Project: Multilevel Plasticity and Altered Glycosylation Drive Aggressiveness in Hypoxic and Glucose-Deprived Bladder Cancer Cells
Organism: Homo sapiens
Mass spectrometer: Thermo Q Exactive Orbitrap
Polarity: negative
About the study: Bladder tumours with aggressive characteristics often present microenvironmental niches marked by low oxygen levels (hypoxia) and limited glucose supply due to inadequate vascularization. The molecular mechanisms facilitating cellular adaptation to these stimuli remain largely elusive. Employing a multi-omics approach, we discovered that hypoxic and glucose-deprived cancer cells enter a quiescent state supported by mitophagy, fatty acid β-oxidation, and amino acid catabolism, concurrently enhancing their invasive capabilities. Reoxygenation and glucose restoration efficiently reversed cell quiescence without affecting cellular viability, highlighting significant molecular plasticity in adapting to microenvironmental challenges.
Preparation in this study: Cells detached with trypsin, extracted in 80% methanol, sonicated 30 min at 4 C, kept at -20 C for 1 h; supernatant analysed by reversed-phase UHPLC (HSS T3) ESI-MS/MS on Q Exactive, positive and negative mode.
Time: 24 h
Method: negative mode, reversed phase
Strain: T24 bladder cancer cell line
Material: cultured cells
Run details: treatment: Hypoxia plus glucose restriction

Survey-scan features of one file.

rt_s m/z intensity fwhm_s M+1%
398 293.026 3.4e5 7 -
398 450.003 1.6e5 8 -
398 319.048 1.2e5 5 -
398 187.869 9.3e4 29 -
398 174.967 5.2e4 13 -
398 123.008 5.0e4 22 -
401 293.177 2.6e5 7 -
401 450.264 2.2e5 5 -
401 279.234 1.2e5 7 -
401 215.129 8.6e4 5 -
401 163.951 7.5e4 182 -
401 156.030 5.5e4 16 -
402 303.234 1.8e5 5 -
402 295.156 1.5e5 5 -
402 215.165 1.5e5 8 -
402 171.888 6.4e4 46 -
402 146.944 5.8e4 13 -
402 138.929 5.0e4 7 -
402 178.865 4.9e4 7 -
403 138.859 1.2e5 292 -
403 281.855 6.7e4 17 -
405 538.317 5.5e5 8 -
405 498.264 2.1e5 5 -
405 286.977 1.8e5 12 -
406 249.150 2.4e5 7 -
406 213.150 1.4e5 11 -
406 195.939 7.8e4 189 -
406 320.903 6.6e4 72 -
406 316.802 6.1e4 16 -
406 183.004 5.6e4 22 -
406 94.980 5.4e4 21 -
406 384.848 5.1e4 8 -
407 212.864 4.0e5 151 -
407 259.934 2.3e5 198 -
407 305.079 2.2e5 5 -
407 467.836 8.0e4 41 -
407 456.789 6.5e4 14 -
407 211.947 6.3e4 18 -
407 263.877 5.1e4 11 -
407 344.863 4.4e4 8 -
409 321.905 4.6e5 115 -
409 788.549 7.0e4 164 -
409 310.895 6.9e4 12 -
409 387.878 5.7e4 12 -
410 174.963 1.0e5 26 -
410 222.899 8.3e4 153 -
410 277.915 6.9e4 17 -
410 318.907 6.1e4 14 -
410 174.894 6.0e4 41 -
410 99.008 6.0e4 51 -
410 172.142 5.6e4 17 -
410 182.921 5.5e4 7 -
411 214.876 2.4e5 53 -
411 135.912 2.2e5 386 -
411 443.278 1.9e5 7 -
411 496.306 1.4e5 5 -
411 201.848 1.4e5 176 -
411 226.945 1.1e5 131 -
411 225.150 9.7e4 30 -
411 182.885 7.7e4 76 -
411 405.865 7.6e4 28 -
411 518.834 6.6e4 12 -
411 357.827 6.4e4 13 -
411 329.846 6.2e4 14 -
411 451.862 6.1e4 12 -
411 193.839 5.4e4 25 -
413 389.893 7.9e4 119 -
413 317.070 7.1e4 7 -
413 188.972 5.6e4 12 -
414 309.861 1.6e5 175 -
414 246.887 1.1e5 190 -
414 351.186 1.0e5 18 -
414 214.872 9.1e4 85 -
414 301.098 8.5e4 11 -
414 164.874 8.1e4 59 -
414 208.872 8.1e4 142 -
414 272.960 6.0e4 29 -
414 375.817 6.0e4 18 -
414 311.859 5.8e4 25 -
415 408.253 1.0e5 11 -
415 219.176 9.6e4 410 -
415 101.060 8.0e4 7 -
415 502.860 6.2e4 18 -
415 300.831 5.4e4 12 -
417 294.886 2.5e5 114 -
417 187.852 1.3e5 186 -
417 169.887 5.3e4 13 -
417 253.145 5.0e4 18 -
418 217.098 2.9e5 8 -
418 555.307 1.4e5 7 -
418 174.949 1.3e5 45 -
418 227.083 1.3e5 12 -
418 528.288 1.0e5 7 -
418 189.851 8.0e4 13 -
418 231.811 5.8e4 18 -
418 186.873 4.6e4 14 -
419 574.293 5.6e5 7 31
419 590.265 5.4e5 7 -
419 301.239 5.3e5 7 -
419 400.344 4.2e5 7 -
419 398.329 3.9e5 7 -
419 512.322 3.0e5 7 -
419 434.306 2.8e5 7 -
419 461.325 2.7e5 7 -
419 589.269 1.7e5 5 -
419 161.093 1.6e5 5 -
419 205.083 1.4e5 7 -
419 134.073 1.4e5 5 -
419 187.870 1.2e5 53 -
419 142.868 7.9e4 146 -
419 163.872 6.8e4 83 -
419 360.971 5.6e4 8 -
419 199.134 5.2e4 12 -
421 372.989 8.2e4 281 -
421 337.893 6.6e4 13 -
421 183.102 6.6e4 178 -
421 233.809 6.6e4 47 -
422 190.858 2.9e5 218 -
422 449.175 1.0e5 11 -
422 267.092 7.6e4 7 -
423 257.213 8.2e4 12 -
423 181.853 5.5e4 20 -
424 360.841 9.5e4 37 -
424 449.849 8.2e4 84 -
424 378.846 7.4e4 25 -
424 227.166 7.0e4 7 -
424 274.910 5.9e4 17 -
424 451.863 5.0e4 8 -
426 199.850 2.8e5 235 -
426 187.872 8.2e4 9 -
426 114.001 7.1e4 34 -
426 342.845 6.9e4 11 -
427 144.110 6.4e4 121 -
427 221.082 6.3e4 35 -
427 160.982 5.9e4 14 -
427 353.895 5.6e4 14 -
427 454.823 5.6e4 25 -
427 192.933 5.2e4 11 -
427 193.950 4.8e4 18 -
428 197.852 5.7e5 332 -
428 195.855 4.7e5 326 -
428 418.896 1.0e5 153 -
428 191.862 7.4e4 96 -
428 126.904 6.0e4 18 -
430 257.920 1.4e5 337 -
430 221.843 1.2e5 170 -
430 174.964 1.1e5 18 -
430 204.967 4.4e4 9 -
431 500.280 4.9e5 5 -
431 152.902 2.5e5 202 -
431 564.332 1.7e5 5 -
431 280.906 5.7e4 18 -
431 175.873 5.1e4 33 -
431 129.091 4.7e4 13 -
432 144.102 3.9e5 8 -
432 600.309 2.8e5 5 -
432 424.345 2.6e5 5 -
432 327.255 2.4e5 7 -
432 243.197 2.3e5 7 -
432 616.281 2.2e5 5 -
432 139.872 2.0e5 260 -
432 487.340 1.8e5 5 -
432 538.338 1.5e5 7 -
432 426.361 1.3e5 7 -
432 460.322 1.3e5 7 -
432 526.316 1.3e5 5 -
432 226.966 1.2e5 196 -
432 293.177 6.0e4 21 -
432 187.792 5.9e4 89 -
432 130.965 5.6e4 25 -
432 161.948 4.7e4 11 -
434 180.862 7.0e4 95 -
434 356.977 5.7e4 25 -
434 360.971 4.9e4 7 -
435 176.962 1.6e5 28 -
435 174.949 1.1e5 5 -
436 222.851 1.7e5 204 -
436 187.853 1.2e5 28 -
436 356.925 6.1e4 13 -
436 174.894 5.6e4 49 -
436 118.926 5.3e4 14 -
438 393.251 4.7e5 7 -
438 187.853 1.4e5 71 -
438 432.334 1.2e5 9 -
438 189.849 8.2e4 151 -
438 269.213 7.2e4 25 -
438 308.908 6.1e4 103 -
438 353.871 5.7e4 11 -
438 187.134 4.8e4 8 -
439 476.280 3.4e5 7 -
439 293.140 3.3e5 8 -
439 189.854 1.6e5 5 -
439 311.877 1.0e5 97 -
439 191.843 5.9e4 29 -
439 178.865 5.6e4 25 -
439 193.959 5.2e4 13 -
440 387.878 6.4e4 24 -
440 187.929 6.1e4 70 -
440 157.863 5.3e4 26 -
442 612.333 2.7e5 5 -
442 422.269 8.3e4 14 -
442 315.255 7.4e4 5 -
442 251.097 6.5e4 43 -
443 229.145 5.1e5 7 -
443 564.332 5.0e5 7 -
443 317.070 3.9e5 5 -
443 286.977 2.0e5 14 -
443 318.088 1.8e5 4 -
443 431.056 1.7e5 7 -
443 316.073 1.7e5 5 -
443 279.161 1.7e5 7 -
443 447.029 1.5e5 5 -
443 285.120 1.4e5 8 -
443 315.076 1.3e5 4 -
444 269.249 2.0e5 7 -
444 535.354 9.8e4 9 -
444 160.982 5.1e4 21 -
446 232.915 1.0e5 410 -
446 176.969 8.8e4 185 -
446 176.826 7.2e4 110 -
446 138.929 4.4e4 11 -
447 510.322 3.9e5 9 26
447 311.224 1.4e5 5 -
447 154.898 1.4e5 213 -
447 112.988 7.0e4 9 -
448 458.350 2.9e5 11 30
448 174.829 2.0e5 138 -
448 748.524 6.0e4 13 -
448 161.948 4.8e4 17 -
448 104.953 4.6e4 16 -
449 177.966 1.2e5 141 -
449 614.348 1.1e5 5 -
449 180.840 7.7e4 148 -
449 241.218 6.6e4 24 -
449 150.067 5.1e4 8 -
449 146.971 4.5e4 24 -
449 206.789 4.5e4 12 -
451 452.280 3.4e5 5 -
451 438.858 5.4e4 18 -
451 248.888 4.9e4 20 -
451 360.841 4.7e4 9 -
451 362.874 4.6e4 21 -
452 187.853 1.1e5 42 -
452 174.949 9.5e4 32 -
452 405.865 4.6e4 9 -
452 316.018 4.6e4 8 -
453 552.333 2.2e5 7 -
453 211.947 6.5e4 22 -
453 182.997 5.3e4 16 -
453 311.859 4.8e4 20 -
453 861.553 4.3e4 12 -
455 208.961 2.0e5 198 -
455 338.920 1.2e5 186 -
456 245.985 4.5e5 107 -
456 165.939 1.1e5 215 -
456 226.909 6.6e4 101 -
456 173.957 6.4e4 98 -
456 209.871 5.8e4 18 -
456 117.019 5.4e4 22 -
456 310.903 5.2e4 12 -
456 231.811 4.0e4 11 -
457 185.845 5.8e5 105 -
457 526.296 5.2e5 5 27
457 158.846 4.9e5 95 -
457 323.224 3.4e5 7 -
457 220.853 2.3e5 191 -
457 187.842 1.1e5 105 -
457 265.852 1.1e5 173 -
457 235.973 7.7e4 147 -
457 715.514 7.1e4 101 -
457 317.831 6.8e4 86 -
457 280.906 5.6e4 7 -
457 274.910 5.0e4 18 -
457 160.835 4.9e4 41 -
457 156.030 4.6e4 13 -
459 181.917 5.0e5 197 -
459 452.316 1.9e5 9 -
459 165.836 6.5e4 55 -
459 762.509 5.7e4 24 -
459 174.944 4.6e4 8 -
459 790.600 4.6e4 11 -
460 614.348 2.0e5 5 -
460 187.870 8.9e4 12 -
460 173.831 6.0e4 45 -
461 714.511 1.7e5 113 -
461 174.964 9.1e4 26 -
461 322.918 8.8e4 111 -
461 181.853 6.6e4 58 -
461 208.954 4.4e4 5 -
463 263.166 1.6e5 5 -
463 257.213 5.2e4 7 -
463 192.929 5.1e4 8 -
463 190.935 5.0e4 12 -
464 271.229 4.2e5 14 21
464 241.181 1.2e5 12 -
464 278.908 9.3e4 112 -
464 296.884 9.0e4 154 -
464 214.876 8.8e4 16 -
464 387.878 6.2e4 17 -
464 161.913 5.3e4 20 -
465 688.495 6.6e4 124 -
465 356.925 6.6e4 21 -
465 182.997 5.8e4 7 -
465 406.950 5.1e4 16 -
465 210.992 4.6e4 53 -
467 502.296 1.7e5 7 -
467 344.958 6.5e4 41 -
467 451.863 5.2e4 22 -
468 144.102 5.2e5 7 -
468 188.093 4.3e5 7 -
468 602.324 3.6e5 7 -
468 426.360 3.4e5 7 -
468 329.271 3.3e5 7 -
468 489.356 2.6e5 7 -
468 462.337 2.1e5 5 -
468 428.376 2.0e5 7 -
468 169.874 2.0e5 89 -
468 618.297 1.5e5 7 -
468 619.317 9.5e4 5 -
468 356.977 5.3e4 20 -
468 129.091 4.7e4 5 -
469 166.833 2.4e5 111 -
469 670.290 1.8e5 5 -
469 171.871 1.4e5 107 -
469 240.856 8.1e4 76 -
469 592.295 8.0e4 5 -
469 146.024 5.1e4 118 -
469 370.992 4.4e4 13 -
469 132.031 4.3e4 25 -
471 557.323 5.5e5 8 33
471 530.304 4.3e5 7 34
471 590.348 1.4e5 5 -
471 608.320 1.2e5 7 -
471 127.880 8.6e4 138 -
471 182.996 7.1e4 49 -
471 748.529 6.7e4 20 -
471 146.971 5.7e4 14 -
471 163.872 5.6e4 9 -
471 160.849 5.4e4 24 -
471 99.008 5.0e4 153 -
472 131.035 5.7e4 14 -
472 392.935 5.1e4 32 -
472 132.995 5.0e4 33 -
473 255.197 8.7e4 37 -
473 257.213 7.5e4 15 -
473 274.910 5.3e4 17 -
473 104.953 5.1e4 123 -
475 163.839 2.0e5 104 -
475 174.949 9.4e4 19 -
475 315.114 7.2e4 7 -
475 79.956 6.0e4 17 -
475 185.082 5.7e4 204 -
475 178.815 4.5e4 23 -
475 156.030 4.5e4 15 -
477 583.338 2.4e5 7 -
477 556.319 1.7e5 7 -
477 498.382 1.7e5 7 -
477 309.281 1.4e5 7 -
477 178.843 1.0e5 165 -
477 112.989 5.8e4 15 -
477 146.971 5.5e4 11 -
479 295.229 2.7e5 5 -
480 388.156 1.0e5 8 -
480 161.948 5.5e4 11 -
480 356.926 4.8e4 37 -
480 173.885 4.6e4 9 -
480 160.982 4.0e4 17 -
481 343.229 1.8e5 5 -
481 722.517 1.6e5 137 -
481 180.923 1.1e5 100 -
481 746.516 6.8e4 92 -
481 174.894 4.6e4 11 -
482 478.331 3.2e5 15 26
482 161.842 2.9e5 101 -
482 162.832 5.0e4 53 -
482 223.029 4.2e4 24 -
482 190.935 4.1e4 11 -
484 315.834 8.7e4 104 -
484 129.091 4.3e4 138 -
485 269.213 5.4e5 13 18
485 438.301 5.3e5 7 24
485 221.155 2.4e5 5 -
485 243.161 1.4e5 9 -
486 315.114 1.9e5 5 -
486 185.154 1.5e5 8 -
486 608.254 1.4e5 5 -
486 546.284 1.1e5 5 -
486 146.970 5.6e4 52 -
486 162.846 4.0e4 8 -
486 130.050 3.9e4 13 -
486 193.959 3.5e4 7 -
488 319.229 2.3e5 7 -
488 159.869 2.3e5 98 -
488 566.244 1.5e5 5 -
488 182.921 9.3e4 69 -
488 504.273 9.1e4 7 -
488 130.957 5.1e4 102 -
488 160.849 4.3e4 11 -
488 127.039 4.2e4 9 -
488 374.986 4.1e4 5 -
